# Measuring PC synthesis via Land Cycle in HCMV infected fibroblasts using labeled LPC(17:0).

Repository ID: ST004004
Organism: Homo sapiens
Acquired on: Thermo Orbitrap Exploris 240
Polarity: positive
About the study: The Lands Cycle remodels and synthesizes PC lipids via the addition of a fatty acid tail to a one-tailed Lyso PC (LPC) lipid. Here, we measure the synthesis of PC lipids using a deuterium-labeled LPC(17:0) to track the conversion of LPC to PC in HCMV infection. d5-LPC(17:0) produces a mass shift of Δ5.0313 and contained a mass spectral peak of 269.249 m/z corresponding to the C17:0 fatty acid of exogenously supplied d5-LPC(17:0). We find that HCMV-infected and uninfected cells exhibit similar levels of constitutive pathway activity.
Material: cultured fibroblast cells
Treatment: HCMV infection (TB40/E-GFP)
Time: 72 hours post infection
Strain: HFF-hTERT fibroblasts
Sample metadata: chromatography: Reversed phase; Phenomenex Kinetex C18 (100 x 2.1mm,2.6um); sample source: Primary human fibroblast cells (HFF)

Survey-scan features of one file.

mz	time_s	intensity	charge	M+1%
1514.077	445	5.2e5	-	-
455.400	445	4.4e5	-	-
789.644	445	3.8e5	-	-
1448.047	446	9.6e5	1	83
934.638	446	8.0e5	-	-
739.629	446	4.2e5	-	-
539.541	446	3.7e5	-	-
1516.082	446	5.9e5	-	-
702.533	446	3.4e5	-	-
737.549	446	3.1e5	-	-
820.642	447	9.2e5	-	-
1507.085	447	7.3e5	-	-
1321.083	447	6.7e5	-	-
819.659	447	6.5e5	-	-
799.546	447	6.2e5	-	-
1298.100	447	6.0e5	1	118
1352.042	447	4.5e5	-	-
1466.056	447	4.0e5	-	-
264.269	447	3.2e5	-	-
804.624	448	9.6e5	-	-
1132.771	448	8.0e5	1	92
1141.831	448	6.9e5	-	-
1550.129	448	6.4e5	-	-
1351.038	449	8.4e5	-	-
1311.851	449	8.1e5	-	-
1542.145	449	6.2e5	1	110
745.622	449	5.2e5	-	-
1333.833	449	4.5e5	-	-
1485.951	449	9.5e5	1	108
738.624	449	7.0e5	-	-
1407.101	449	6.3e5	1	83
1491.910	449	6.0e5	-	-
1162.857	449	5.1e5	2	122
796.527	449	3.5e5	-	-
569.478	450	1.0e6	1	38
1535.112	450	9.0e5	-	-
1570.175	451	8.9e5	1	81
746.596	451	8.6e5	-	-
1468.074	451	8.4e5	-	-
1196.824	451	7.5e5	-	-
850.554	451	7.1e5	-	-
639.659	451	5.0e5	-	-
861.618	451	4.5e5	-	-
828.575	451	3.6e5	-	-
427.369	452	9.1e5	-	-
1462.085	452	6.8e5	1	51
1379.068	452	6.4e5	-	-
1526.115	452	5.9e5	1	85
653.674	452	4.1e5	-	-
785.086	453	8.7e5	-	-
531.462	453	4.5e5	-	-
1494.089	453	8.0e5	-	-
1496.099	453	6.4e5	-	-
1120.772	453	6.3e5	-	-
753.561	453	6.0e5	-	-
1361.856	454	6.6e5	-	-
1149.324	454	6.6e5	-	-
1282.871	454	6.2e5	-	-
635.544	454	3.8e5	-	-
739.629	454	3.2e5	-	-
419.316	454	2.6e5	-	-
1578.147	455	6.9e5	1	144
517.446	455	4.2e5	-	-
1528.130	456	1.0e6	-	-
830.640	456	9.7e5	-	-
1147.327	456	9.3e5	1	94
1552.131	456	8.1e5	1	151
1154.974	456	5.6e5	-	-
1449.048	456	5.3e5	1	89
1597.199	456	5.1e5	-	-
815.539	456	4.9e5	-	-
824.556	456	4.2e5	-	-
546.524	456	3.5e5	-	-
771.637	456	2.5e5	-	-
809.084	456	4.1e5	-	-
1576.133	457	4.2e5	1	141
1556.157	457	9.2e5	1	27
1146.326	457	8.6e5	-	-
1529.136	457	7.8e5	-	-
1558.095	457	6.5e5	1	84
627.535	457	5.2e5	-	-
756.589	457	4.4e5	-	-
763.547	457	4.0e5	-	-
798.094	457	3.6e5	-	-
1151.323	457	2.4e5	-	-
740.520	457	1.8e5	-	-
714.543	458	5.0e5	1	57
850.556	458	3.6e5	-	-
813.548	458	3.4e5	-	-
812.515	458	3.1e5	-	-
1555.610	458	3.0e5	-	-
707.542	459	2.3e5	-	-
805.579	459	2.1e5	-	-
676.528	459	6.9e5	1	49
970.719	459	4.3e5	1	59
339.289	459	3.5e5	-	-
773.528	459	3.3e5	-	-
493.408	459	2.6e5	-	-
833.586	460	5.4e5	-	-
992.701	460	3.2e5	-	-
639.496	460	3.0e5	-	-
563.429	460	1.6e5	-	-
739.547	460	7.5e5	-	-
552.535	460	4.1e5	-	-
700.573	460	2.9e5	-	-
1161.936	460	2.6e5	-	-
611.543	460	1.9e5	-	-
842.591	461	7.1e5	-	-
782.604	461	4.4e5	-	-
534.524	461	3.8e5	-	-
687.202	461	3.5e5	-	-
838.559	461	3.3e5	-	-
828.576	461	2.6e5	-	-
820.583	461	2.1e5	-	-
754.536	462	7.8e5	1	65
607.434	462	4.5e5	-	-
1189.967	462	3.9e5	-	-
737.713	462	2.8e5	-	-
816.549	462	5.7e5	1	47
704.523	462	2.5e5	-	-
395.226	462	2.4e5	-	-
413.266	462	2.3e5	-	-
770.650	462	1.8e5	-	-
404.207	463	2.1e5	-	-
716.602	463	1.9e5	-	-
704.578	463	1.7e5	-	-
624.641	463	8.3e5	1	54
758.605	463	6.8e5	1	54
1012.304	463	2.9e5	-	-
858.599	463	2.7e5	-	-
849.621	463	1.8e5	-	-
797.651	464	6.0e5	1	64
1488.137	464	4.0e5	1	93
770.508	464	4.0e5	-	-
1496.106	464	3.8e5	-	-
843.594	464	3.7e5	-	-
1512.136	464	3.3e5	1	83
1452.077	464	3.2e5	1	102
729.554	464	3.0e5	-	-
803.663	464	2.7e5	1	82
794.651	464	2.5e5	-	-
1510.116	464	2.3e5	-	-
282.279	464	2.3e5	-	-
673.607	465	4.6e5	-	-
1450.059	465	3.5e5	1	64
1426.062	465	3.2e5	-	-
762.529	465	3.2e5	-	-
584.561	465	2.0e5	-	-
610.625	465	1.8e5	-	-
1404.079	465	9.1e5	1	86
788.640	465	9.1e5	-	-
1184.008	465	7.6e5	1	44
1428.079	465	7.5e5	1	84
561.524	465	6.2e5	1	34
746.508	465	5.5e5	1	46
1155.977	465	4.3e5	-	-
1197.827	465	3.4e5	-	-
1492.093	465	2.6e5	-	-
1364.989	465	1.7e5	-	-
694.496	465	1.5e5	-	-
1151.813	466	1.0e6	1	71
757.638	466	4.0e5	-	-
1462.120	466	3.6e5	-	-
1200.776	466	3.1e5	-	-
1182.765	466	3.0e5	-	-
864.572	466	2.7e5	-	-
778.616	466	2.7e5	-	-
848.734	466	2.0e5	-	-
506.442	466	1.9e5	-	-
778.591	466	1.8e5	-	-
1473.110	467	3.0e5	-	-
814.532	467	1.6e5	-	-
780.551	467	3.1e5	-	-
1494.092	467	2.3e5	-	-
608.436	467	2.3e5	-	-
789.643	468	5.8e5	-	-
589.513	468	5.3e5	-	-
1455.098	468	3.2e5	-	-
398.363	468	1.6e5	-	-
568.566	468	7.3e5	1	30
675.632	468	2.4e5	-	-
742.538	468	1.9e5	-	-
904.760	468	1.9e5	-	-
720.554	469	8.5e5	1	42
696.649	469	2.2e5	-	-
1015.304	469	1.8e5	-	-
634.577	470	2.4e5	-	-
866.744	470	2.2e5	-	-
715.591	470	2.0e5	-	-
1253.907	470	2.0e5	-	-
665.569	470	1.7e5	-	-
758.647	470	1.4e5	-	-
807.634	470	4.5e5	1	68
772.524	470	4.5e5	-	-
818.594	470	2.8e5	-	-
639.497	470	2.6e5	-	-
712.608	470	2.3e5	-	-
641.512	470	1.9e5	-	-
575.552	470	1.9e5	-	-
1187.958	471	9.6e5	1	74
